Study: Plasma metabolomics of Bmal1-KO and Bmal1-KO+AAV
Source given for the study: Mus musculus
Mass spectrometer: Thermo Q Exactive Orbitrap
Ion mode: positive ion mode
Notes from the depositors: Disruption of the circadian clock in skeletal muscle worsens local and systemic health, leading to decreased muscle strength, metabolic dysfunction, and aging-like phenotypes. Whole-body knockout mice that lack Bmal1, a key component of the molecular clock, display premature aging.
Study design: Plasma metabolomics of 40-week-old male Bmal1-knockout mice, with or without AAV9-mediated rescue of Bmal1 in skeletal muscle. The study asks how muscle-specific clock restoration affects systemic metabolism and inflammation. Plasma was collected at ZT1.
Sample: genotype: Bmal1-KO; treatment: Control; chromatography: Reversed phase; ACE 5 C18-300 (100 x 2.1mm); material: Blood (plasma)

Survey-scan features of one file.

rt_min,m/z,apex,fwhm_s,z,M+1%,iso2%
6.82,100.112,1.3e5,4,-,-,-
6.84,240.101,6.5e5,3,1,17,-
6.84,154.990,1.7e5,78,-,-,-
6.84,161.564,1.5e5,2,2,22,-
6.84,131.974,1.3e5,47,-,-,-
6.84,97.515,1.3e5,86,-,-,-
6.84,87.004,1.1e5,48,-,-,-
6.85,160.096,1.6e5,3,-,-,-
6.85,247.166,3.8e5,9,1,13,-
6.86,231.083,1.1e5,3,-,-,-
6.90,237.086,2.8e5,2,-,-,-
6.90,122.547,3.0e5,1,-,-,-
6.90,238.092,1.8e5,2,-,-,-
6.91,154.061,3.1e5,2,-,-,-
6.91,286.102,2.2e5,2,1,13,-
6.92,171.065,1.7e5,3,-,-,-
6.93,157.083,3.1e5,4,1,6,-
6.93,135.101,3.0e5,4,1,7,-
6.94,210.112,1.5e5,16,-,-,-
6.98,224.110,2.0e5,3,1,15,-
6.98,221.091,2.0e5,3,1,12,-
6.99,171.076,1.4e5,2,-,-,-
6.99,195.076,3.3e5,3,1,12,-
6.99,120.044,2.4e5,3,-,-,-
6.99,234.079,1.3e5,2,-,-,-
7.03,187.144,2.1e5,3,1,10,-
7.07,207.110,5.3e5,3,1,10,-
7.07,230.186,3.1e5,3,1,13,-
7.07,126.091,1.8e5,3,-,-,-
7.07,143.106,3.1e5,87,1,9,-
7.07,183.100,2.0e5,6,1,8,-
7.09,311.123,9.3e5,2,1,15,-
7.09,178.122,5.2e5,7,1,12,-
7.09,368.093,2.4e5,2,1,14,9
7.10,130.065,3.0e5,4,-,-,-
7.10,359.191,1.9e5,2,1,19,-
7.13,195.112,2.9e5,3,1,14,8
7.14,221.092,1.2e5,3,-,-,-
7.15,174.148,1.6e5,2,-,-,-
7.15,158.081,4.3e5,3,1,7,-
7.15,83.050,1.4e5,4,-,-,-
7.15,180.062,1.3e5,3,1,20,-
7.16,182.078,1.1e6,3,1,11,2
7.16,76.040,6.0e5,3,-,-,-
7.16,85.065,2.8e5,4,1,6,-
7.16,142.086,1.8e5,3,-,-,-
7.16,171.112,1.7e5,3,-,-,-
7.16,257.146,1.3e5,10,-,-,-
7.17,297.144,8.0e5,3,1,15,-
7.19,111.044,2.4e5,8,-,-,-
7.19,129.055,1.9e5,3,-,-,-
7.19,104.107,1.8e5,1,-,-,-
7.20,261.130,6.5e5,2,1,12,-
7.20,171.149,1.5e5,10,-,-,-
7.20,239.148,1.0e6,3,1,11,-
7.20,284.206,8.4e5,3,1,12,-
7.20,256.175,2.7e5,3,1,11,-
7.21,136.073,3.3e5,3,1,6,-
7.23,277.102,1.8e5,3,1,10,-
7.23,204.086,2.7e5,3,-,-,-
7.25,113.060,2.4e5,85,1,7,-
7.26,142.086,1.1e5,3,-,-,-
7.27,194.078,1.7e5,2,-,-,-
7.28,172.096,3.3e5,3,1,10,-
7.28,217.154,1.6e5,3,-,-,-
7.31,261.144,1.0e6,2,1,12,2
7.31,218.969,3.3e5,5,-,-,-
7.31,166.086,3.3e5,3,1,11,-
7.31,295.005,2.0e5,4,1,12,-
7.31,310.977,1.3e5,4,-,-,-
7.31,165.054,1.3e5,2,-,-,-
7.32,265.121,5.7e5,3,1,12,4
7.32,255.133,4.1e5,2,1,13,-
7.32,237.123,3.2e5,2,1,14,-
7.32,231.170,2.8e5,2,1,14,-
7.32,141.091,2.2e5,73,-,-,-
7.32,83.050,2.1e5,3,-,-,-
7.32,376.123,1.6e5,2,1,18,-
7.32,183.065,1.1e5,3,-,-,-
7.32,158.081,2.6e5,3,-,-,-
7.32,275.109,1.4e5,3,-,-,-
7.35,121.028,3.7e5,3,1,7,-
7.35,196.060,2.1e5,2,1,10,-
7.35,336.154,1.2e5,3,1,16,-
7.40,279.133,1.1e6,3,1,15,2
7.40,139.039,1.7e5,4,-,-,-
7.43,214.050,1.6e5,3,-,-,-
7.44,192.068,9.0e5,3,1,8,5
7.44,158.117,6.3e5,3,1,7,-
7.44,144.065,3.5e5,3,1,6,35
7.44,132.044,1.5e5,3,-,-,-
7.44,174.058,1.3e5,3,-,-,-
7.44,150.059,1.2e5,3,-,-,-
7.45,122.547,1.5e5,1,-,-,-
7.45,229.154,1.5e5,3,1,14,-
7.47,182.078,1.5e5,3,-,-,-
7.47,76.040,1.6e5,3,-,-,-
7.48,192.138,5.3e5,4,1,14,-
7.49,127.039,3.7e5,3,1,7,-
7.49,122.547,2.5e5,1,-,-,-
7.49,254.135,1.3e5,3,-,-,-
7.50,283.174,4.4e5,3,1,13,-
7.50,328.232,3.1e5,2,1,16,-
7.50,305.156,3.1e5,2,1,12,16
7.50,300.201,5.9e5,3,1,13,-
7.50,168.065,1.7e5,2,-,-,-
7.51,338.086,1.1e5,3,1,17,-
7.52,201.159,1.7e5,3,1,13,-
7.52,218.066,1.6e5,7,-,-,-
7.54,122.547,1.9e5,1,-,-,-
7.55,236.127,3.3e5,2,1,14,-
7.56,132.044,1.3e5,2,-,-,-
7.56,258.169,5.5e5,2,1,14,-
7.57,85.029,1.2e5,3,-,-,-
7.58,367.149,6.3e5,3,1,18,-
7.58,254.135,5.2e5,2,1,11,-
7.58,370.168,4.0e5,3,1,22,-
7.58,175.053,1.4e5,2,-,-,-
7.58,257.146,1.1e5,9,-,-,-
7.58,264.126,1.5e5,2,-,-,-
7.58,175.034,1.2e5,4,-,-,-
7.61,254.993,1.2e5,3,-,-,-
7.61,250.037,1.1e5,3,-,-,-
7.62,231.170,2.4e5,3,-,-,-
7.62,189.112,1.5e5,2,-,-,-
7.62,229.114,1.4e5,2,1,16,-
7.64,181.060,2.2e5,2,1,8,-
7.64,206.044,1.3e5,3,-,-,-
7.65,137.060,1.5e5,85,-,-,-
7.65,140.528,2.9e5,3,-,-,-
7.65,295.092,1.9e5,3,1,13,-
7.65,122.547,1.3e5,1,-,-,-
7.66,152.036,2.1e5,3,2,14,-
7.66,95.044,1.2e5,37,-,-,-
7.66,132.044,9.3e5,3,1,8,-
7.66,244.063,1.1e5,2,-,-,-
7.68,88.076,6.6e5,85,-,-,-
7.70,197.128,4.9e5,3,1,10,-
7.71,413.140,1.1e5,2,1,21,-
7.72,344.227,5.6e5,3,1,16,-
7.72,327.200,2.0e5,3,1,16,-
7.72,349.182,1.8e5,2,1,15,-
7.72,372.258,1.4e5,2,1,18,-
7.74,91.028,1.6e5,85,-,-,-
7.74,102.536,1.4e5,28,-,-,-
7.74,174.055,2.9e5,2,1,11,-
7.76,155.070,1.0e6,3,1,8,-
7.76,224.091,8.1e5,3,1,13,-
7.76,132.102,4.2e5,2,-,-,-
7.76,115.964,1.8e5,1,-,-,-
7.76,203.052,1.6e5,1,-,-,-
7.76,178.086,1.5e5,2,-,-,-
7.76,100.011,1.3e5,82,-,-,-
7.76,186.980,1.2e5,1,-,-,-
7.76,143.959,1.1e5,1,-,-,-
7.76,169.977,1.1e5,2,-,-,-
7.77,156.042,9.9e5,9,1,5,8
7.77,99.513,9.6e5,2,-,-,-
7.77,171.993,6.5e5,65,1,4,-
7.77,112.018,5.5e5,1,-,-,-
7.77,199.987,4.0e5,52,1,6,-
7.77,100.510,3.8e5,2,-,-,-
7.77,104.107,3.5e5,1,-,-,-
7.77,184.985,2.8e5,2,-,-,-
7.77,182.081,2.8e5,2,-,-,-
7.77,98.014,2.1e5,2,-,-,-
7.77,166.086,1.7e5,1,-,-,-
7.77,109.522,1.4e5,1,-,-,-
7.77,164.070,1.5e5,2,-,-,-
7.78,190.107,4.2e5,2,-,-,-
7.78,144.102,1.4e5,2,-,-,-
7.78,115.075,7.8e5,4,1,7,-
7.79,247.076,2.6e5,3,-,-,-
7.79,75.030,2.1e5,1,-,-,-
7.79,253.179,1.3e5,87,-,-,-
7.79,84.064,1.7e5,5,-,-,-
7.79,89.507,2.1e5,1,-,-,-
7.80,264.142,5.2e5,2,-,-,-
7.80,75.030,4.6e5,1,-,-,-
7.80,172.072,2.4e5,1,-,-,-
7.80,117.066,1.9e5,1,-,-,-
7.80,146.091,6.5e5,2,1,13,-
7.80,261.123,3.1e5,1,-,-,-
7.80,77.038,2.3e5,1,-,-,-
7.80,437.204,1.8e5,2,-,-,-
7.80,224.128,1.6e5,2,-,-,-
7.80,360.200,4.4e5,2,-,-,-
7.80,97.065,1.9e5,1,-,-,-
7.80,248.068,1.8e5,3,-,-,-
7.81,143.072,7.3e5,2,-,-,-
7.81,170.060,5.7e5,3,-,-,-
7.81,74.024,4.7e5,2,-,-,-
7.81,115.053,4.6e5,2,-,-,-
7.81,224.110,4.5e5,2,-,-,-
7.81,244.056,3.0e5,3,-,-,-
7.81,234.132,2.7e5,1,-,-,-
7.81,434.186,2.4e5,3,-,-,-
7.81,349.172,2.2e5,1,-,-,-
7.81,232.116,2.0e5,2,-,-,-
7.81,204.090,2.0e5,1,-,-,-
